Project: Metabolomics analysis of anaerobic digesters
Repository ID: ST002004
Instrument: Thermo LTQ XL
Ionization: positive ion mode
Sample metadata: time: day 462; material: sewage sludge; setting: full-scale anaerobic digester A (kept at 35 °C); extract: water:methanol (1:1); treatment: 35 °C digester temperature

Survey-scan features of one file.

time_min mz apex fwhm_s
5.77 168.068 1.2e4 35
5.77 326.066 1.2e4 46
5.78 198.185 4.2e4 214
5.80 59.060 3.5e5 10
5.80 69.044 2.7e5 6
5.80 198.922 1.2e4 4
5.81 286.099 1.2e4 30
5.81 286.128 1.0e4 18
5.83 325.073 1.2e4 8
5.83 214.988 7.7e3 30
5.84 145.097 1.9e4 39
5.84 455.349 1.0e4 28
5.86 286.122 2.5e4 22
5.86 200.902 1.2e4 22
5.87 137.046 2.0e5 5
5.87 165.109 2.2e4 19
5.87 114.091 1.9e4 27
5.87 364.091 1.8e4 12
5.91 69.044 2.7e5 6
5.91 286.120 4.1e4 24
5.91 286.107 3.4e4 31
5.91 268.097 2.6e4 6
5.91 274.267 1.6e4 16
5.91 370.331 1.5e4 55
5.91 458.347 1.3e4 25
5.91 95.024 9.3e3 7
5.91 164.107 9.2e3 5
5.91 210.079 8.5e3 49
5.92 276.280 1.0e4 10
5.92 162.946 7.7e3 15
5.94 112.050 2.6e5 5
5.94 83.060 3.5e4 63
5.94 269.106 1.0e4 22
5.94 223.038 8.0e3 42
5.95 177.032 6.3e4 21
5.95 165.113 2.3e4 13
5.95 330.337 8.1e3 57
5.95 328.321 8.0e3 18
5.97 287.117 2.2e5 54
5.97 274.279 1.8e4 22
5.97 122.096 7.7e3 14
5.98 69.044 2.8e5 11
5.98 182.948 2.5e4 14
5.98 105.042 1.9e4 35
5.98 166.974 1.8e4 14
5.98 152.959 1.3e4 6
5.98 80.948 8.0e3 13
5.98 147.076 7.9e3 22
6.00 60.044 3.0e5 6
6.01 146.980 4.3e4 55
6.01 96.921 1.5e4 27
6.01 89.079 1.4e4 26
6.01 124.087 1.2e4 12
6.03 288.117 2.1e4 16
6.03 104.992 1.7e4 10
6.03 276.280 1.4e4 15
6.03 200.023 7.7e3 31
6.04 325.073 1.6e4 14
6.06 144.982 1.2e5 54
6.06 288.110 1.2e5 59
6.06 81.988 4.3e4 36
6.06 166.097 8.8e3 37
6.06 286.129 8.7e3 23
6.06 441.343 8.4e3 23
6.07 104.992 2.7e4 5
6.07 151.096 1.6e4 12
6.07 326.068 1.6e4 40
6.07 181.028 1.6e4 6
6.07 120.966 1.3e4 13
6.07 127.086 1.3e4 57
6.07 371.298 1.0e4 12
6.07 269.101 8.9e3 11
6.07 136.940 7.7e3 7
6.09 268.097 2.1e4 18
6.09 274.281 1.0e4 15
6.10 143.081 1.5e4 31
6.10 286.128 1.0e4 27
6.12 286.107 3.7e4 14
6.12 288.117 1.8e4 21
6.12 140.001 1.3e4 33
6.12 284.222 1.0e4 40
6.13 515.243 6.5e4 10
6.13 286.105 3.0e4 9
6.13 270.083 1.1e4 8
6.13 389.062 8.9e3 26
6.15 513.203 3.1e4 22
6.18 404.248 1.3e4 37
6.18 274.267 1.2e4 15
6.19 516.246 2.3e4 10
6.19 571.220 2.1e4 22
6.19 206.024 1.2e4 5
6.19 129.066 1.1e4 8
6.19 113.045 8.8e3 36
6.21 286.108 2.4e4 9
6.21 553.209 2.3e4 24
6.21 80.948 1.0e4 27
6.22 113.071 3.2e4 37
6.22 105.042 1.7e4 15
6.24 324.069 2.6e5 48
6.24 166.072 1.6e4 27
